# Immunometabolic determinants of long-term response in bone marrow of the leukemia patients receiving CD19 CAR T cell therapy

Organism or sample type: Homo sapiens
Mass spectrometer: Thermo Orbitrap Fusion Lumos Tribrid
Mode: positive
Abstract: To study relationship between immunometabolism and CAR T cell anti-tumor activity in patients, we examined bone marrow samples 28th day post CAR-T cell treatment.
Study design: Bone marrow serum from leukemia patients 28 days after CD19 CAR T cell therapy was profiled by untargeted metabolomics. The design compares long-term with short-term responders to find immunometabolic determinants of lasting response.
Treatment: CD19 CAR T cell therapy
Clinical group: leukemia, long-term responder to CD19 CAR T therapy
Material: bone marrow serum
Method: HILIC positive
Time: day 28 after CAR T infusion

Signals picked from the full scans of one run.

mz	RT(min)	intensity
287.2442	8.91	2.7e5
216.1707	8.91	2.0e5
189.0690	8.91	1.8e5
83.0603	8.92	1.9e6
261.1446	8.92	5.3e5
252.9931	8.92	3.9e5
95.0603	8.93	9.0e5
274.1875	8.93	3.7e5
125.0709	8.93	3.4e5
270.1008	8.93	2.9e5
227.0338	8.93	2.4e5
181.0083	8.93	1.9e5
361.0592	8.94	1.5e6
124.0869	8.94	1.3e6
333.0605	8.94	8.6e5
93.0447	8.94	7.0e5
383.0412	8.94	6.8e5
214.0061	8.94	6.4e5
175.0713	8.94	6.2e5
82.0525	8.94	3.6e5
403.0134	8.94	2.6e5
169.0583	8.94	2.3e5
178.2893	8.94	2.1e5
83.0603	8.95	1.9e6
359.0495	8.95	1.7e6
381.0313	8.95	1.2e6
157.0737	8.95	8.9e5
339.0773	8.95	7.5e5
351.0333	8.95	5.2e5
152.0318	8.95	3.9e5
80.0494	8.95	3.3e5
373.0149	8.95	3.3e5
149.0573	8.95	3.2e5
85.0284	8.95	2.6e5
172.1080	8.95	2.3e5
131.0338	8.95	2.3e5
111.0682	8.95	2.1e5
288.1192	8.95	2.1e5
129.0658	8.95	2.0e5
79.0416	8.95	1.8e5
106.0862	8.96	8.3e5
241.0489	8.96	2.7e5
369.0755	8.97	2.8e5
440.1748	8.98	1.8e6
162.0760	8.98	1.3e6
238.0922	8.98	5.9e5
225.1323	8.98	4.1e5
204.1473	8.98	4.1e5
260.0740	8.98	4.0e5
144.0655	8.98	3.1e5
462.1568	8.98	3.1e5
158.1286	8.99	7.4e5
180.9784	8.99	2.4e5
282.0560	8.99	1.9e5
367.0657	9.00	8.7e5
389.0478	9.00	5.9e5
200.0406	9.01	1.3e6
104.9923	9.01	8.6e5
95.0603	9.01	5.8e5
186.9953	9.01	2.9e5
219.0976	9.02	1.9e6
140.0019	9.02	1.3e6
293.9997	9.02	1.1e6
176.0665	9.02	8.1e5
111.0745	9.02	6.4e5
241.0795	9.02	4.9e5
156.0842	9.02	4.9e5
216.1455	9.02	2.7e5
309.9736	9.02	2.5e5
110.0748	9.02	2.3e5
142.9480	9.02	2.1e5
179.0621	9.02	1.9e5
262.9815	9.02	1.8e5
81.0447	9.03	8.0e5
106.0862	9.03	7.5e5
276.0105	9.03	4.4e5
129.1022	9.03	3.3e5
280.9542	9.03	1.8e5
108.0556	9.04	1.7e6
260.1970	9.04	7.5e5
376.9934	9.05	1.8e6
380.9892	9.05	6.3e5
345.0340	9.05	4.3e5
178.0087	9.05	3.7e5
398.9753	9.05	2.9e5
88.0393	9.05	2.8e5
367.0158	9.05	2.0e5
122.0712	9.05	2.0e5
510.0808	9.05	1.9e5
127.0502	9.05	1.8e5
95.0603	9.06	5.6e5
351.1585	9.06	2.9e5
315.0802	9.06	2.8e5
202.1550	9.06	1.8e5
171.1492	9.07	5.0e5
276.1190	9.07	1.9e5
249.1083	9.08	1.1e6
479.0469	9.08	4.6e5
170.1287	9.08	2.6e5
350.0155	9.08	1.2e6
84.0807	9.08	6.7e5
130.0862	9.08	6.2e5
210.1213	9.08	6.2e5
389.9735	9.08	5.7e5
363.0360	9.08	3.9e5
371.9975	9.08	2.1e5
533.1414	9.08	2.1e5
501.0290	9.08	1.8e5
367.9913	9.09	1.9e6
143.1179	9.09	1.3e6
344.0142	9.09	1.1e6
106.0863	9.09	5.9e5
140.1182	9.09	1.9e5
324.0017	9.10	6.1e5
228.1959	9.10	3.0e5
258.0299	9.10	2.7e5
210.9931	9.10	2.6e5
501.0789	9.10	2.4e5
180.0878	9.10	1.9e5
388.2304	9.11	9.9e5
139.9879	9.11	5.5e5
260.1606	9.11	5.5e5
156.1131	9.11	3.7e5
111.0746	9.11	3.6e5
231.0976	9.11	2.9e5
443.9864	9.12	2.3e5
157.0971	9.12	2.3e5
351.0132	9.12	1.9e5
357.2496	9.13	8.0e5
246.1813	9.13	7.1e5
349.0175	9.13	4.5e5
274.0922	9.13	3.9e5
196.1056	9.13	2.4e5
288.2535	9.13	2.3e5
294.1338	9.13	2.2e5
292.1029	9.13	2.1e5
227.0640	9.14	9.2e5
522.2027	9.14	5.7e5
527.1581	9.14	5.1e5
249.0459	9.14	2.0e5
246.1450	9.15	2.2e5
130.0862	9.16	1.9e6
98.0964	9.16	5.8e5
144.1019	9.16	2.1e5
191.0662	9.17	8.3e5
305.1458	9.18	4.6e5
320.0830	9.18	3.5e5
235.0926	9.19	9.7e5
140.0019	9.20	1.3e6
339.0791	9.20	4.1e5
144.1132	9.20	2.9e5
217.0820	9.20	2.8e5
374.1294	9.20	1.8e5
139.9879	9.21	5.4e5
284.0854	9.21	1.9e5
142.9481	9.21	1.8e5
319.1250	9.22	5.0e5
233.1497	9.22	2.8e5
335.0739	9.22	2.5e5
317.1820	9.23	9.9e5
246.1450	9.23	8.5e5
116.0706	9.24	1.9e6
191.1390	9.24	1.5e6
304.0398	9.24	5.2e5
221.0770	9.24	3.5e5
386.1083	9.25	5.8e5
124.0869	9.25	5.1e5
179.0903	9.25	5.1e5
219.0830	9.25	4.4e5
405.1506	9.25	2.1e5
388.1037	9.25	2.1e5
133.0970	9.25	1.9e5
273.0872	9.25	1.9e5
158.0924	9.26	1.9e6
262.1035	9.26	8.7e5
72.0807	9.26	3.5e5
70.0649	9.26	3.1e5
238.0381	9.26	3.1e5
157.1083	9.26	2.3e5
232.1293	9.26	2.2e5
114.1026	9.26	2.0e5
447.1980	9.27	6.6e5
248.0879	9.27	3.7e5
112.0869	9.27	3.7e5
303.1665	9.27	3.3e5
295.0684	9.27	2.7e5
178.2893	9.27	2.4e5
148.1098	9.28	4.3e5
419.1920	9.28	3.9e5
322.0770	9.28	3.3e5
358.1019	9.28	2.6e5
145.1085	9.28	2.1e5
129.1023	9.29	1.5e6
391.1858	9.29	1.1e6
489.1527	9.29	1.1e6
267.0622	9.29	5.9e5
146.0926	9.29	4.0e5
112.0756	9.29	3.1e5
511.1344	9.29	2.5e5
226.1803	9.29	2.0e5
293.2186	9.29	2.0e5
517.1588	9.29	2.0e5
99.0916	9.30	1.3e6
191.0662	9.30	9.0e5
245.0804	9.30	6.0e5
118.0862	9.30	5.8e5
174.0876	9.30	3.7e5
100.0757	9.30	3.2e5
365.0295	9.30	2.7e5
587.1204	9.30	2.5e5
309.9641	9.30	2.3e5
343.0476	9.30	2.2e5
218.9748	9.30	1.8e5
111.0553	9.31	1.5e6
133.0277	9.31	5.7e5
125.1073	9.31	4.6e5
285.1194	9.31	4.0e5
157.0608	9.31	3.0e5
128.0707	9.31	2.2e5
117.0738	9.32	8.0e5
277.1031	9.32	5.7e5
85.0648	9.32	4.8e5
475.1375	9.32	3.1e5
253.0465	9.32	1.8e5
377.1694	9.33	5.1e5
279.2027	9.33	2.9e5
363.1544	9.33	2.2e5
497.1195	9.33	1.9e5
70.0651	9.34	1.0e6
169.0947	9.34	8.7e5
205.1546	9.34	3.9e5
334.1245	9.34	3.6e5
204.1342	9.34	3.0e5
358.1021	9.34	2.6e5
85.0760	9.34	2.4e5
134.0941	9.34	2.0e5
265.1871	9.34	1.8e5
255.0469	9.35	6.0e5
197.1009	9.35	4.3e5
97.0760	9.35	3.8e5
191.0767	9.35	2.8e5
263.0874	9.36	1.8e5
118.0862	9.37	5.4e5
155.0792	9.37	3.3e5
88.0757	9.37	2.8e5
326.1439	9.37	2.3e5
277.0288	9.37	2.3e5
344.0864	9.37	2.0e5
172.1081	9.37	1.8e5
134.1005	9.38	9.8e5
177.0610	9.38	2.0e5
223.0748	9.38	1.9e5
249.0381	9.38	1.8e5
178.0587	9.39	7.1e5
298.1375	9.39	7.0e5
125.1073	9.39	5.2e5
249.0719	9.39	3.3e5
355.0739	9.39	2.9e5
200.0406	9.39	2.0e5
448.1675	9.40	4.2e5
108.0556	9.40	3.9e5
111.0553	9.41	1.3e6
362.1307	9.41	8.5e5
80.1310	9.41	7.5e5
232.1406	9.41	6.4e5
262.1399	9.41	6.4e5
384.1125	9.41	3.8e5
291.1301	9.41	2.7e5
290.1461	9.41	2.2e5
284.1219	9.41	1.9e5
83.0603	9.41	9.6e5
125.1073	9.42	5.6e5
342.0165	9.42	3.8e5
347.1675	9.42	1.9e5
106.0862	9.43	6.7e5
118.0862	9.43	5.5e5
184.0734	9.43	4.8e5
163.1077	9.43	3.7e5
157.0738	9.43	2.6e5
151.9834	9.43	2.3e5
120.0112	9.43	2.1e5
284.9952	9.44	1.2e6
124.0869	9.44	6.0e5
279.1553	9.44	1.9e5
83.0603	9.46	8.8e5
306.9772	9.46	2.7e5
186.0987	9.47	1.8e5
392.0558	9.48	1.6e6
104.9923	9.48	5.4e5
175.0535	9.48	2.1e5
126.1365	9.49	1.1e6
414.0378	9.49	2.5e5
427.0952	9.51	1.3e6
449.0772	9.51	3.6e5
125.1073	9.52	6.9e5
677.2364	9.52	2.3e5
83.0604	9.53	8.4e5
106.0862	9.53	5.7e5
194.1175	9.53	2.5e5
309.1660	9.55	5.6e5
151.0965	9.56	1.1e6
198.9512	9.56	2.1e5
125.1073	9.57	7.1e5
124.0869	9.59	5.1e5
200.0407	9.59	2.0e5
142.9481	9.60	2.8e5
186.9953	9.60	2.4e5
122.0812	9.60	2.1e5
325.1608	9.61	8.1e5
104.9923	9.61	6.7e5
180.9785	9.61	3.9e5
347.1426	9.61	2.1e5
262.9817	9.61	2.1e5
139.9879	9.62	8.6e5
125.1073	9.62	6.1e5
111.0553	9.62	6.1e5
280.9544	9.62	3.0e5
241.0240	9.64	2.7e5
236.9983	9.65	2.0e5
313.2352	9.67	8.4e5
487.2131	9.72	4.8e5
124.0869	9.74	3.2e5
126.1364	9.75	1.0e6
126.1364	9.79	9.5e5
222.0014	9.79	5.2e5
178.2898	9.79	1.9e5
307.0127	9.80	2.0e6
125.0251	9.80	1.7e6
299.9865	9.80	1.5e6
186.0431	9.80	1.3e6
143.0357	9.80	1.3e6
123.0404	9.80	1.2e6
138.0274	9.80	1.0e6
408.0477	9.80	1.0e6
369.0339	9.80	9.8e5
325.0232	9.80	9.3e5
370.0306	9.80	9.2e5
409.0094	9.80	9.2e5
282.0137	9.80	8.9e5
269.0452	9.80	8.1e5
160.0455	9.80	6.7e5
327.0068	9.80	6.7e5
244.0318	9.80	6.6e5
469.0180	9.80	5.5e5
345.0173	9.80	5.3e5
225.0089	9.80	5.1e5
226.0212	9.80	4.8e5
409.0492	9.80	4.5e5
348.0390	9.80	4.2e5
410.0107	9.80	4.1e5
449.0241	9.80	4.0e5
367.0208	9.80	3.9e5
279.0500	9.80	3.7e5
203.0066	9.80	3.7e5
385.0316	9.80	3.4e5
389.0156	9.80	3.2e5
410.0458	9.80	3.1e5
470.0192	9.80	3.0e5
471.0162	9.80	2.6e5
467.0219	9.80	2.2e5
270.0310	9.80	2.2e5
225.0722	9.80	2.1e5
325.0108	9.80	2.0e5
300.0243	9.80	2.0e5
161.0295	9.80	2.0e5
303.9919	9.80	1.9e5
265.0521	9.80	1.9e5
82.0137	9.80	1.8e5
206.0274	9.81	2.8e5
326.0572	9.81	2.6e5
296.9893	9.81	2.0e5
246.0293	9.81	2.0e5
166.0480	9.82	2.1e5
165.0575	9.83	5.4e5
165.0587	9.83	4.0e5
326.0243	9.83	2.5e5
143.0187	9.83	1.9e5
126.1364	9.84	9.2e5
185.0464	9.84	9.2e5
165.0010	9.84	8.7e5
329.0053	9.84	3.0e5
327.0206	9.84	2.0e5
202.0561	9.85	1.9e6
74.0964	9.85	5.3e5
267.9988	9.85	1.9e5
268.0490	9.86	8.2e5
411.0076	9.86	3.2e5
275.0249	9.88	3.4e5
165.0446	9.88	2.6e5
126.1365	9.89	9.5e5
125.1073	9.89	4.9e5
247.0041	9.89	8.3e5
139.9879	9.89	7.2e5
266.9977	9.89	6.4e5
285.0084	9.91	2.8e5
308.0246	9.91	2.8e5
340.9628	9.91	2.2e5
165.0593	9.93	3.1e5
125.1073	9.94	5.3e5
349.0007	9.94	3.0e5
